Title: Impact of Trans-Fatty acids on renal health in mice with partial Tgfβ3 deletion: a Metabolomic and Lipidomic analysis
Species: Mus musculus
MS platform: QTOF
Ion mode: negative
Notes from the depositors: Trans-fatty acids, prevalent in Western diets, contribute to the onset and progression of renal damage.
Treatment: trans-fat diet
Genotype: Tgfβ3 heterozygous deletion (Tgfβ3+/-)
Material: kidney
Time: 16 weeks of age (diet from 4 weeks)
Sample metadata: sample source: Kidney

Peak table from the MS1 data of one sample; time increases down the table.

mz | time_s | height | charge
129.867 | 1252 | 9.2e2 | -
1198.189 | 1253 | 1.4e3 | -
722.666 | 1254 | 1.3e3 | -
144.923 | 1254 | 9.1e2 | -
122.932 | 1257 | 1.0e3 | -
275.905 | 1259 | 1.2e3 | -
99.944 | 1259 | 1.1e3 | -
1024.931 | 1260 | 9.0e2 | -
146.960 | 1261 | 1.8e3 | -
1200.187 | 1262 | 1.4e3 | 1
202.937 | 1262 | 1.0e3 | -
180.910 | 1264 | 1.2e3 | -
306.917 | 1264 | 9.1e2 | -
97.932 | 1265 | 8.9e2 | -
165.938 | 1266 | 1.0e3 | -
291.884 | 1267 | 9.0e2 | -
176.909 | 1272 | 1.1e3 | -
160.977 | 1273 | 1.8e3 | -
1273.208 | 1273 | 1.0e3 | -
1248.185 | 1273 | 8.7e2 | -
188.948 | 1275 | 1.3e3 | -
130.888 | 1275 | 9.7e2 | -
235.942 | 1276 | 3.7e3 | -
180.908 | 1276 | 1.3e3 | -
1249.182 | 1276 | 9.5e2 | 1
412.979 | 1276 | 8.8e2 | -
204.956 | 1278 | 1.2e3 | -
147.964 | 1279 | 1.5e3 | -
1263.183 | 1279 | 8.8e2 | -
266.151 | 1281 | 1.1e3 | -
310.962 | 1282 | 1.0e3 | -
324.888 | 1282 | 1.0e3 | -
157.931 | 1282 | 9.3e2 | -
768.709 | 1283 | 1.4e3 | 1
1262.185 | 1283 | 9.7e2 | -
152.901 | 1283 | 9.1e2 | -
233.943 | 1283 | 8.7e2 | -
160.985 | 1284 | 2.0e3 | -
129.937 | 1284 | 1.4e3 | -
117.935 | 1284 | 9.4e2 | -
162.839 | 1285 | 1.2e3 | -
291.886 | 1285 | 9.6e2 | -
114.949 | 1285 | 9.4e2 | -
256.934 | 1285 | 9.0e2 | -
375.843 | 1285 | 8.8e2 | -
180.911 | 1286 | 1.4e3 | -
318.980 | 1286 | 1.3e3 | -
203.940 | 1286 | 9.0e2 | -
257.920 | 1287 | 1.6e3 | -
94.919 | 1287 | 1.1e3 | -
158.938 | 1288 | 8.7e2 | -
794.726 | 1289 | 9.1e2 | -
94.921 | 1290 | 8.9e2 | -
339.988 | 1291 | 9.7e2 | -
1272.208 | 1291 | 9.2e2 | -
1265.177 | 1292 | 8.9e2 | -
178.951 | 1293 | 1.1e3 | -
136.921 | 1293 | 1.1e3 | -
1022.932 | 1297 | 8.6e2 | -
146.961 | 1298 | 1.9e3 | -
1264.179 | 1298 | 1.0e3 | -
354.978 | 1298 | 8.9e2 | -
176.952 | 1299 | 2.0e3 | -
231.932 | 1301 | 9.6e2 | -
1274.206 | 1302 | 1.1e3 | -
295.989 | 1302 | 8.9e2 | -
130.888 | 1302 | 8.7e2 | -
202.939 | 1304 | 1.2e3 | -
129.867 | 1304 | 9.9e2 | -
166.924 | 1305 | 1.2e3 | -
236.977 | 1305 | 1.1e3 | -
157.931 | 1305 | 9.4e2 | -
291.884 | 1305 | 9.1e2 | -
262.860 | 1306 | 1.4e3 | -
290.937 | 1306 | 9.6e2 | -
224.997 | 1306 | 9.4e2 | -
199.899 | 1306 | 9.3e2 | -
138.907 | 1307 | 8.7e2 | -
180.900 | 1308 | 1.3e3 | -
500.973 | 1309 | 1.3e3 | -
179.903 | 1310 | 1.1e3 | -
148.901 | 1311 | 1.5e3 | -
152.902 | 1311 | 1.0e3 | -
231.929 | 1311 | 9.8e2 | -
93.918 | 1311 | 9.3e2 | -
324.887 | 1312 | 1.1e3 | -
143.936 | 1312 | 8.9e2 | -
135.905 | 1313 | 2.2e3 | -
160.977 | 1313 | 2.0e3 | -
142.896 | 1313 | 1.2e3 | -
718.853 | 1314 | 9.7e2 | -
308.979 | 1314 | 8.9e2 | -
180.899 | 1316 | 1.4e3 | -
99.945 | 1317 | 1.1e3 | -
220.978 | 1318 | 2.5e3 | -
187.942 | 1319 | 1.2e3 | -
439.889 | 1319 | 9.2e2 | -
576.974 | 1320 | 1.1e3 | -
644.851 | 1320 | 1.0e3 | -
160.985 | 1321 | 2.3e3 | -
